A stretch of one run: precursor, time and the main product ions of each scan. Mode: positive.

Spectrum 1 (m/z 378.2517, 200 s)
#m/z	I(rel)
86.099	35.5
120.084	100.0
121.088	6.9
129.106	6.7
132.107	6.9
159.099	7.1
176.114	6.6
217.144	11.9
233.173	20.4
234.173	8.1

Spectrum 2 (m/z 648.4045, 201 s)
#m/z	I(rel)
87.046	42.4
89.063	68.4
99.048	30.1
111.048	28.5
133.090	100.0
155.074	47.8
173.087	17.3
177.118	56.6
631.378	57.7
632.381	20.6

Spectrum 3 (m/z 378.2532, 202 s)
#m/z	I(rel)
72.082	8.9
84.084	6.5
86.100	18.5
120.085	100.0
121.086	5.2
129.106	11.8
143.124	4.4
172.120	12.2
217.145	12.7
233.173	11.6

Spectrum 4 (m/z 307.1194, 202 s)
#m/z	I(rel)
83.088	11.6
126.094	32.7
136.080	43.4
138.096	58.6
164.077	92.6
166.092	21.2
261.112	100.0
262.115	18.4
291.178	13.9
307.120	25.0

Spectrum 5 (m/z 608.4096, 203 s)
#m/z	I(rel)
87.047	7.3
89.063	66.9
131.075	5.8
133.091	100.0
134.094	8.3
177.119	38.4
221.147	9.7
591.381	18.9
592.390	5.2
608.407	5.3

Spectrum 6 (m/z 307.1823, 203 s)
#m/z	I(rel)
124.081	8.7
126.095	22.3
136.080	56.3
137.086	8.6
138.096	59.2
164.076	100.0
165.079	11.8
166.093	21.7
188.075	11.7
261.111	18.1

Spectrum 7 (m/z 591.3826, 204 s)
#m/z	I(rel)
86.099	36.1
89.063	38.6
120.084	30.7
132.109	25.7
133.090	68.0
173.135	100.0
201.131	90.9
233.107	29.5
263.153	26.7
330.179	62.0

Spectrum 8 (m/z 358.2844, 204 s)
#m/z	I(rel)
84.085	6.7
86.100	100.0
87.103	6.0
129.104	5.7
132.107	5.0
171.198	4.2
199.188	45.7
200.190	5.9
227.185	6.1
245.196	17.8

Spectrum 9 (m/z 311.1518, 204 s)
#m/z	I(rel)
83.087	6.1
107.053	100.0
118.069	16.3
126.096	12.2
144.085	21.8
146.065	70.5
147.069	13.0
166.094	14.6
170.068	6.4
188.078	76.3

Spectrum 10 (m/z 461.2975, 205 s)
#m/z	I(rel)
72.083	11.3
86.099	25.2
104.056	14.8
129.108	19.4
158.107	54.2
159.098	13.0
173.136	15.3
203.129	100.0
231.125	23.6
231.179	22.7

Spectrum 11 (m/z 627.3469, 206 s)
#m/z	I(rel)
86.100	5.9
120.084	4.1
129.107	4.1
169.141	5.7
201.132	4.8
217.143	3.8
569.331	6.8
624.060	34.7
625.065	5.6
627.346	100.0

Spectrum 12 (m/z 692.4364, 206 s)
#m/z	I(rel)
87.046	14.8
89.063	61.7
99.048	20.0
129.108	12.1
133.092	100.0
155.076	30.7
177.119	28.8
287.163	15.2
675.410	33.3
676.414	16.8

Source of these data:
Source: Homo sapiens
MS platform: maXis
Preparation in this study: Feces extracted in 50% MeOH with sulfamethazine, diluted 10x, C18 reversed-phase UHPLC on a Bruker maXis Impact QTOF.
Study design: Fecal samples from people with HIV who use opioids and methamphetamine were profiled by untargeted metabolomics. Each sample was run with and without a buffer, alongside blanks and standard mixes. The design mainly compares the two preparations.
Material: feces
Method: C18 RP-UHPLC, Bruker maXis Impact
Extract: 50% methanol
Treatment: with buffer
Clinical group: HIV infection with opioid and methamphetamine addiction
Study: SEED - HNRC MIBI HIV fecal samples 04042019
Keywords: CMI, SEED, HIV, fecal, Human
MassIVE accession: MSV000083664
